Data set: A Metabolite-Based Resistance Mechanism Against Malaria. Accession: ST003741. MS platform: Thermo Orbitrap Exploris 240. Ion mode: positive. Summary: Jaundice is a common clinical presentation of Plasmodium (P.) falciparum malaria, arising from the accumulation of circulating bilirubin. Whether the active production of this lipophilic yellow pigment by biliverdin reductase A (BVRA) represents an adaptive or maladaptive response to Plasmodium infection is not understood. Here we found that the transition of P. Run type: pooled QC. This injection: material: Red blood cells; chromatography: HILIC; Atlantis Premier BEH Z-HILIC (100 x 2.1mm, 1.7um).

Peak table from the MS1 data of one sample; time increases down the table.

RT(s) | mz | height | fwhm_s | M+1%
894 | 795.5779 | 1.2e5 | 13 | -
894 | 894.5246 | 9.7e4 | 20 | -
894 | 723.2395 | 9.0e4 | 15 | -
894 | 887.9387 | 7.8e4 | 11 | -
895 | 759.4007 | 3.1e5 | 6 | -
895 | 794.5773 | 1.3e5 | 11 | -
895 | 796.4212 | 1.0e5 | 6 | -
895 | 796.0005 | 9.2e4 | 11 | -
895 | 893.5273 | 7.5e4 | 10 | -
895 | 795.8400 | 6.8e4 | 8 | -
896 | 756.4002 | 1.2e5 | 5 | -
896 | 793.8913 | 1.0e5 | 10 | -
896 | 839.2191 | 9.5e4 | 7 | -
896 | 846.5510 | 8.8e4 | 9 | -
896 | 837.8294 | 7.7e4 | 18 | -
896 | 723.1439 | 6.1e4 | 9 | -
897 | 796.7899 | 3.5e5 | 7 | -
897 | 688.5480 | 1.4e5 | 4 | -
897 | 799.8397 | 1.4e5 | 15 | -
897 | 892.2323 | 1.2e5 | 14 | -
897 | 892.2924 | 1.2e5 | 9 | -
897 | 798.4735 | 1.1e5 | 21 | -
897 | 805.5826 | 1.0e5 | 9 | -
897 | 887.8790 | 9.7e4 | 32 | -
897 | 757.7009 | 8.6e4 | 16 | -
897 | 888.9367 | 7.9e4 | 6 | -
897 | 794.5243 | 7.7e4 | 6 | -
897 | 794.3128 | 7.7e4 | 11 | 81
898 | 842.3316 | 1.8e5 | 9 | -
898 | 758.1999 | 1.5e5 | 24 | -
898 | 800.2076 | 1.3e5 | 25 | -
898 | 799.8921 | 1.1e5 | 14 | -
898 | 796.4746 | 9.6e4 | 10 | -
898 | 759.9489 | 7.7e4 | 15 | -
898 | 887.1113 | 6.3e4 | 6 | -
899 | 800.1544 | 1.6e5 | 6 | -
899 | 798.5261 | 1.5e5 | 7 | -
899 | 796.6840 | 1.1e5 | 12 | -
899 | 798.7374 | 1.0e5 | 8 | -
899 | 836.2743 | 9.1e4 | 6 | -
899 | 793.3132 | 8.6e4 | 8 | -
899 | 759.0988 | 6.6e4 | 8 | -
900 | 758.2507 | 1.2e5 | 6 | -
900 | 888.8211 | 1.1e5 | 19 | -
900 | 886.6420 | 1.0e5 | 6 | -
900 | 839.4979 | 9.8e4 | 12 | -
900 | 688.5014 | 9.7e4 | 8 | -
900 | 894.6381 | 8.4e4 | 8 | -
900 | 395.1225 | 7.2e4 | 5 | -
901 | 850.5580 | 1.3e5 | 15 | -
901 | 843.3316 | 1.2e5 | 17 | -
901 | 841.9990 | 1.2e5 | 9 | -
901 | 793.9446 | 1.1e5 | 31 | -
901 | 844.8309 | 8.5e4 | 9 | -
901 | 847.9990 | 7.5e4 | 11 | -
902 | 894.1709 | 1.9e5 | 5 | -
902 | 893.4111 | 1.3e5 | 10 | -
902 | 849.1618 | 7.7e4 | 7 | -
902 | 846.2174 | 6.1e4 | 10 | -
903 | 74.0973 | 1.6e5 | 4 | -
903 | 850.4475 | 1.6e5 | 10 | -
903 | 842.6102 | 1.5e5 | 24 | -
903 | 837.2191 | 1.1e5 | 12 | -
903 | 758.4497 | 1.0e5 | 8 | -
904 | 850.3916 | 1.4e5 | 27 | -
904 | 894.2893 | 1.3e5 | 7 | -
904 | 796.5260 | 1.3e5 | 20 | -
904 | 798.3149 | 1.1e5 | 35 | -
904 | 837.3862 | 1.1e5 | 22 | -
904 | 894.3476 | 1.0e5 | 16 | -
904 | 799.7327 | 9.7e4 | 18 | -
905 | 798.9978 | 1.4e5 | 12 | -
905 | 759.1512 | 1.3e5 | 8 | -
905 | 842.9432 | 1.0e5 | 7 | 158
905 | 887.5247 | 9.5e4 | 12 | -
905 | 887.9961 | 8.2e4 | 4 | -
905 | 839.6648 | 1.7e5 | 7 | -
905 | 796.5772 | 1.2e5 | 7 | -
905 | 837.9410 | 9.7e4 | 16 | -
905 | 839.8865 | 8.0e4 | 17 | -
905 | 847.8825 | 6.2e4 | 5 | -
906 | 843.6662 | 3.3e5 | 16 | -
906 | 842.8875 | 1.3e5 | 19 | -
906 | 887.2910 | 1.2e5 | 10 | -
906 | 896.2302 | 1.1e5 | 25 | -
906 | 759.9983 | 8.8e4 | 9 | -
906 | 793.2064 | 8.5e4 | 10 | -
907 | 756.6002 | 1.8e5 | 7 | -
907 | 892.2339 | 1.6e5 | 10 | -
907 | 758.3999 | 1.6e5 | 9 | -
907 | 760.0494 | 1.4e5 | 14 | -
907 | 797.6844 | 1.3e5 | 11 | -
907 | 350.0149 | 1.2e5 | 12 | -
907 | 858.4488 | 1.1e5 | 12 | -
907 | 841.9451 | 1.1e5 | 28 | -
907 | 802.4703 | 8.3e4 | 13 | -
907 | 845.0510 | 8.2e4 | 15 | -
907 | 803.4210 | 6.7e4 | 13 | -
908 | 797.4752 | 4.5e5 | 6 | -
908 | 844.3843 | 2.5e5 | 13 | -
908 | 888.8785 | 1.7e5 | 15 | -
908 | 890.1173 | 1.2e5 | 9 | -
908 | 840.7213 | 1.1e5 | 33 | -
908 | 837.4384 | 1.0e5 | 12 | -
908 | 800.2600 | 9.5e4 | 13 | -
908 | 210.1095 | 9.2e4 | 53 | -
908 | 795.4206 | 8.9e4 | 19 | -
908 | 347.2283 | 7.9e4 | 9 | -
908 | 839.1637 | 7.8e4 | 6 | -
909 | 896.8191 | 1.3e5 | 12 | -
909 | 802.2607 | 1.3e5 | 10 | -
909 | 890.2336 | 1.0e5 | 10 | -
909 | 838.5527 | 9.8e4 | 8 | -
909 | 795.1039 | 9.7e4 | 19 | -
909 | 793.3660 | 9.4e4 | 8 | -
909 | 721.5256 | 8.8e4 | 18 | -
909 | 760.0983 | 7.7e4 | 10 | -
909 | 897.0526 | 7.0e4 | 10 | -
910 | 838.2214 | 1.8e5 | 4 | -
910 | 799.6317 | 1.6e5 | 18 | -
910 | 756.4000 | 1.5e5 | 8 | -
910 | 794.6293 | 1.4e5 | 9 | -
910 | 151.0962 | 9.1e4 | 331 | -
911 | 800.0495 | 1.5e5 | 16 | -
911 | 759.6519 | 1.5e5 | 20 | -
911 | 858.2824 | 1.4e5 | 14 | -
911 | 846.6631 | 1.4e5 | 11 | 130
911 | 756.3503 | 1.3e5 | 8 | -
911 | 891.7634 | 1.3e5 | 6 | -
911 | 893.5848 | 1.2e5 | 13 | -
911 | 721.5729 | 1.1e5 | 8 | -
911 | 887.9380 | 1.0e5 | 12 | -
912 | 889.5276 | 1.4e5 | 17 | -
912 | 842.8323 | 1.4e5 | 25 | -
912 | 723.1919 | 1.4e5 | 7 | -
912 | 892.3517 | 1.3e5 | 12 | -
912 | 765.5034 | 1.0e5 | 7 | -
912 | 805.5808 | 9.7e4 | 14 | -
912 | 892.4691 | 8.6e4 | 8 | -
913 | 840.1091 | 1.5e5 | 10 | -
913 | 839.4981 | 1.4e5 | 9 | -
913 | 843.2199 | 1.3e5 | 21 | -
913 | 837.3311 | 1.2e5 | 7 | -
914 | 892.7592 | 1.5e5 | 11 | -
914 | 797.7883 | 1.4e5 | 17 | -
914 | 795.9996 | 1.4e5 | 7 | -
914 | 837.2750 | 1.3e5 | 22 | -
914 | 889.4095 | 7.8e4 | 7 | -
914 | 843.1097 | 7.6e4 | 9 | -
915 | 799.2107 | 3.2e5 | 8 | -
915 | 794.6823 | 1.7e5 | 18 | -
915 | 840.7770 | 1.2e5 | 32 | -
915 | 839.7211 | 1.2e5 | 23 | -
915 | 858.3928 | 1.1e5 | 8 | -
915 | 888.3518 | 1.0e5 | 18 | -
915 | 795.6296 | 1.0e5 | 6 | -
915 | 842.9436 | 8.6e4 | 11 | -
915 | 795.1583 | 6.7e4 | 7 | -
916 | 893.2940 | 2.4e5 | 6 | 48
916 | 850.2805 | 2.1e5 | 6 | -
916 | 896.2899 | 1.5e5 | 5 | -
916 | 813.0566 | 1.2e5 | 8 | -
916 | 848.1041 | 8.1e4 | 6 | -
916 | 798.6831 | 7.5e4 | 6 | -
916 | 894.7018 | 7.1e4 | 21 | -
916 | 352.2452 | 6.3e4 | 52 | -
917 | 125.9859 | 3.5e5 | 248 | -
917 | 893.8759 | 2.2e5 | 18 | -
917 | 891.9396 | 1.8e5 | 11 | -
917 | 319.0717 | 1.4e5 | 46 | -
917 | 837.4971 | 1.3e5 | 15 | -
917 | 838.4976 | 1.2e5 | 7 | -
917 | 839.8317 | 1.1e5 | 17 | -
917 | 584.0878 | 5.9e5 | 10 | 20
917 | 405.0086 | 3.7e5 | 10 | -
917 | 838.8862 | 2.7e5 | 10 | -
917 | 892.8198 | 1.7e5 | 6 | -
917 | 799.6818 | 1.3e5 | 11 | -
917 | 887.2317 | 1.3e5 | 11 | -
917 | 840.0548 | 1.2e5 | 6 | -
917 | 795.5254 | 1.0e5 | 18 | -
917 | 758.1507 | 1.0e5 | 10 | -
917 | 842.9991 | 9.7e4 | 15 | -
917 | 890.1164 | 9.7e4 | 5 | -
917 | 804.5784 | 7.8e4 | 6 | -
917 | 888.5265 | 6.9e4 | 8 | -
917 | 802.1005 | 6.4e4 | 8 | -
918 | 422.0353 | 1.6e5 | 8 | -
918 | 800.1542 | 1.5e5 | 15 | -
918 | 838.4413 | 1.4e5 | 15 | -
918 | 887.5853 | 1.1e5 | 23 | -
918 | 848.3303 | 8.0e4 | 6 | -
918 | 344.2272 | 6.4e4 | 13 | -
919 | 589.0432 | 1.5e5 | 9 | -
919 | 887.3477 | 1.2e5 | 15 | -
919 | 894.9928 | 9.2e4 | 11 | -
920 | 757.7016 | 1.2e5 | 17 | -
920 | 887.0572 | 8.9e4 | 6 | -
921 | 888.0561 | 2.1e5 | 8 | -
921 | 802.2593 | 1.6e5 | 5 | -
921 | 800.2608 | 1.3e5 | 12 | -
921 | 795.4723 | 1.3e5 | 18 | -
921 | 762.2989 | 1.2e5 | 6 | -
921 | 759.8482 | 1.0e5 | 13 | -
921 | 887.6435 | 1.0e5 | 6 | -
921 | 858.4482 | 9.6e4 | 8 | -
921 | 721.0481 | 9.3e4 | 7 | -
922 | 185.9830 | 2.5e5 | 119 | -
922 | 890.0572 | 1.9e5 | 29 | -
922 | 723.2392 | 1.6e5 | 11 | -
922 | 895.9360 | 7.6e4 | 7 | -
923 | 721.5247 | 1.7e5 | 6 | -
923 | 755.0486 | 1.4e5 | 22 | -
923 | 793.8921 | 1.3e5 | 12 | -
923 | 756.5499 | 1.3e5 | 22 | -
923 | 759.7012 | 1.3e5 | 14 | -
923 | 845.8304 | 7.9e4 | 5 | -
923 | 849.2725 | 7.7e4 | 10 | -
923 | 892.5847 | 6.3e4 | 13 | -
924 | 723.3345 | 1.7e5 | 12 | -
924 | 844.7748 | 1.4e5 | 34 | -
924 | 794.1021 | 1.3e5 | 18 | -
924 | 842.8874 | 1.1e5 | 8 | -
924 | 794.4723 | 1.1e5 | 12 | -
924 | 805.4209 | 1.0e5 | 22 | -
924 | 754.8987 | 1.0e5 | 6 | -
925 | 756.5997 | 2.4e5 | 9 | -
925 | 858.2809 | 2.3e5 | 9 | -
925 | 893.9354 | 2.1e5 | 8 | -
925 | 893.6999 | 1.7e5 | 16 | -
925 | 887.1126 | 1.1e5 | 6 | -
925 | 798.8908 | 1.0e5 | 6 | -
925 | 844.9965 | 1.0e5 | 12 | -
926 | 846.8292 | 2.1e5 | 7 | -
926 | 893.4110 | 1.9e5 | 6 | -
926 | 805.6874 | 1.8e5 | 36 | -
926 | 796.5267 | 1.6e5 | 6 | -
926 | 844.1069 | 1.6e5 | 17 | -
926 | 805.8463 | 1.3e5 | 6 | -
926 | 837.3850 | 1.2e5 | 6 | -
927 | 794.5770 | 1.9e5 | 14 | -
927 | 887.9380 | 1.7e5 | 8 | -
927 | 887.8203 | 1.5e5 | 7 | -
927 | 896.9381 | 1.4e5 | 11 | -
927 | 846.1628 | 1.3e5 | 15 | -
927 | 794.9990 | 1.2e5 | 12 | -
927 | 755.1472 | 8.6e4 | 10 | -
927 | 839.2758 | 8.3e4 | 11 | -
928 | 839.1086 | 1.7e5 | 7 | -
928 | 845.8816 | 1.6e5 | 4 | -
928 | 892.4089 | 1.5e5 | 12 | -
928 | 837.1628 | 1.4e5 | 25 | -
928 | 759.1498 | 1.4e5 | 16 | -
928 | 793.1529 | 1.2e5 | 13 | -
929 | 847.0517 | 2.2e5 | 25 | -
929 | 896.8177 | 1.2e5 | 10 | -
929 | 796.0516 | 2.0e5 | 31 | -
929 | 840.0544 | 1.5e5 | 9 | -
929 | 838.2751 | 1.4e5 | 39 | -
929 | 758.3991 | 1.1e5 | 8 | -
929 | 794.0506 | 1.1e5 | 10 | -
929 | 798.7370 | 1.0e5 | 11 | -
930 | 802.2600 | 2.0e5 | 18 | -
930 | 896.7005 | 2.0e5 | 12 | -
930 | 839.7760 | 1.8e5 | 9 | -
930 | 158.9610 | 1.3e5 | 29 | -
931 | 841.8878 | 2.5e5 | 6 | -
931 | 838.5533 | 1.4e5 | 29 | -
932 | 721.1920 | 5.1e5 | 6 | -
932 | 757.6521 | 3.1e5 | 6 | -
932 | 892.1153 | 2.6e5 | 9 | -
932 | 798.5254 | 2.2e5 | 7 | -
932 | 805.5819 | 1.9e5 | 6 | -
932 | 889.0560 | 1.8e5 | 11 | -
932 | 845.6609 | 1.1e5 | 10 | -
932 | 886.2319 | 9.6e4 | 25 | -
933 | 794.9455 | 1.9e5 | 16 | 50
933 | 844.7180 | 1.8e5 | 15 | -
933 | 840.1093 | 1.6e5 | 18 | -
933 | 888.8199 | 1.6e5 | 14 | -
933 | 795.4190 | 1.4e5 | 7 | -
933 | 800.4707 | 1.3e5 | 6 | -
933 | 887.3465 | 1.2e5 | 4 | -
933 | 886.7026 | 1.2e5 | 7 | -
933 | 892.4683 | 9.6e4 | 13 | -
934 | 798.5779 | 1.9e5 | 13 | -
934 | 850.1678 | 1.7e5 | 32 | -
934 | 813.2672 | 1.5e5 | 14 | -
934 | 798.9457 | 1.3e5 | 25 | -
934 | 842.9976 | 1.1e5 | 16 | 166
934 | 840.8327 | 1.1e5 | 23 | -
934 | 61.0395 | 8.2e4 | 102 | -
934 | 714.8919 | 7.0e4 | 7 | -
935 | 850.5583 | 2.2e5 | 10 | -
935 | 723.2393 | 1.9e5 | 6 | -
935 | 858.4483 | 1.7e5 | 14 | -
935 | 794.2073 | 1.6e5 | 10 | -
935 | 813.1094 | 1.6e5 | 18 | -
935 | 844.8302 | 1.5e5 | 6 | -
935 | 838.3300 | 1.4e5 | 10 | -
935 | 887.5839 | 1.3e5 | 12 | -
935 | 688.5468 | 1.3e5 | 9 | -
935 | 755.2494 | 1.1e5 | 8 | -
935 | 836.4423 | 1.0e5 | 9 | -
935 | 210.1095 | 8.8e4 | 8 | -
936 | 760.1975 | 1.4e5 | 10 | -
936 | 756.9505 | 1.3e5 | 18 | -
936 | 847.1616 | 1.2e5 | 17 | -
936 | 886.9969 | 1.0e5 | 8 | -
937 | 800.1020 | 2.7e5 | 6 | -
937 | 797.6305 | 2.3e5 | 12 | -
937 | 891.4106 | 1.7e5 | 13 | -
937 | 723.4302 | 1.4e5 | 23 | -
937 | 890.1759 | 1.3e5 | 22 | -
937 | 805.4231 | 1.2e5 | 5 | -
937 | 892.7009 | 9.8e4 | 6 | -
938 | 842.6098 | 3.3e5 | 17 | -
938 | 321.6996 | 2.0e5 | 7 | -
938 | 888.2318 | 1.9e5 | 20 | -
938 | 805.8459 | 1.6e5 | 8 | -
938 | 795.7366 | 1.4e5 | 6 | -
938 | 836.5520 | 1.1e5 | 9 | -
938 | 845.7181 | 8.3e4 | 13 | -
939 | 298.1867 | 2.8e5 | 9 | -
939 | 858.3929 | 1.9e5 | 10 | -
939 | 793.1567 | 1.6e5 | 11 | -
939 | 837.3307 | 1.5e5 | 12 | 86
939 | 894.4668 | 1.5e5 | 28 | -
939 | 896.2892 | 1.3e5 | 10 | -
939 | 836.8306 | 8.6e4 | 8 | -
940 | 850.1116 | 2.6e5 | 12 | -
940 | 721.0483 | 2.3e5 | 11 | -
940 | 794.5768 | 1.8e5 | 4 | -
940 | 797.7367 | 1.6e5 | 24 | -
940 | 845.0530 | 1.3e5 | 6 | -
940 | 800.2604 | 1.3e5 | 11 | -
940 | 793.8400 | 1.2e5 | 6 | -
940 | 843.1089 | 1.2e5 | 8 | -
940 | 795.3153 | 9.6e4 | 7 | -
940 | 888.1141 | 3.6e5 | 14 | -
940 | 793.8921 | 3.1e5 | 6 | -
940 | 887.8789 | 1.9e5 | 12 | -
940 | 813.0560 | 1.8e5 | 15 | -
940 | 802.1023 | 1.5e5 | 7 | -
940 | 758.1006 | 1.4e5 | 15 | -
940 | 795.2616 | 1.2e5 | 7 | -
940 | 896.8785 | 1.2e5 | 7 | -
941 | 797.9471 | 3.8e5 | 17 | -
941 | 800.2072 | 2.9e5 | 17 | -
941 | 797.5794 | 2.8e5 | 10 | -
941 | 839.1650 | 2.5e5 | 17 | -
941 | 756.3497 | 1.6e5 | 17 | -
941 | 487.2123 | 1.2e5 | 5 | -
942 | 757.6512 | 3.5e5 | 6 | -
942 | 844.4395 | 2.9e5 | 6 | -
942 | 838.2175 | 2.4e5 | 3 | -
942 | 813.1618 | 1.6e5 | 17 | -
942 | 795.3660 | 1.2e5 | 6 | -
943 | 889.1146 | 1.7e5 | 16 | -
943 | 892.7610 | 1.7e5 | 13 | -
943 | 758.2007 | 1.7e5 | 6 | 70
943 | 802.5234 | 1.7e5 | 8 | -
943 | 894.5238 | 1.5e5 | 5 | -
944 | 756.4010 | 3.1e5 | 8 | -
944 | 858.1708 | 2.3e5 | 18 | -
944 | 756.4504 | 2.2e5 | 13 | -
944 | 798.2627 | 2.2e5 | 33 | -
944 | 858.1132 | 2.0e5 | 7 | -
944 | 802.4175 | 2.0e5 | 14 | -
944 | 794.9988 | 1.6e5 | 18 | -
944 | 797.6856 | 1.5e5 | 6 | -
944 | 793.3132 | 1.2e5 | 17 | -
944 | 287.0801 | 8.1e4 | 7 | -
945 | 796.3678 | 4.8e5 | 18 | -
945 | 842.1100 | 3.7e5 | 6 | -
945 | 893.8763 | 2.5e5 | 12 | -
945 | 896.5249 | 2.4e5 | 11 | -
945 | 843.0530 | 2.3e5 | 9 | -
945 | 846.6629 | 2.0e5 | 24 | -
945 | 887.3482 | 2.0e5 | 8 | -
945 | 799.7860 | 2.0e5 | 18 | -
945 | 795.1021 | 1.9e5 | 8 | -
945 | 796.6306 | 1.8e5 | 6 | -
945 | 839.3327 | 1.2e5 | 9 | -
946 | 796.1566 | 4.9e5 | 12 | -
946 | 799.0512 | 4.2e5 | 6 | -
946 | 893.9948 | 3.9e5 | 14 | -
946 | 794.0499 | 3.4e5 | 8 | -
946 | 891.5277 | 3.2e5 | 18 | -
946 | 799.8380 | 2.9e5 | 13 | -
946 | 837.8305 | 2.8e5 | 14 | -
946 | 839.4979 | 2.6e5 | 10 | -
946 | 795.9978 | 2.6e5 | 10 | -
946 | 758.5999 | 2.6e5 | 14 | -
946 | 794.1006 | 2.3e5 | 9 | -
946 | 836.3291 | 1.9e5 | 12 | -
946 | 839.2751 | 1.7e5 | 11 | 119
946 | 798.6320 | 1.6e5 | 12 | -
946 | 836.9979 | 1.4e5 | 7 | -
947 | 889.7032 | 5.0e5 | 28 | -
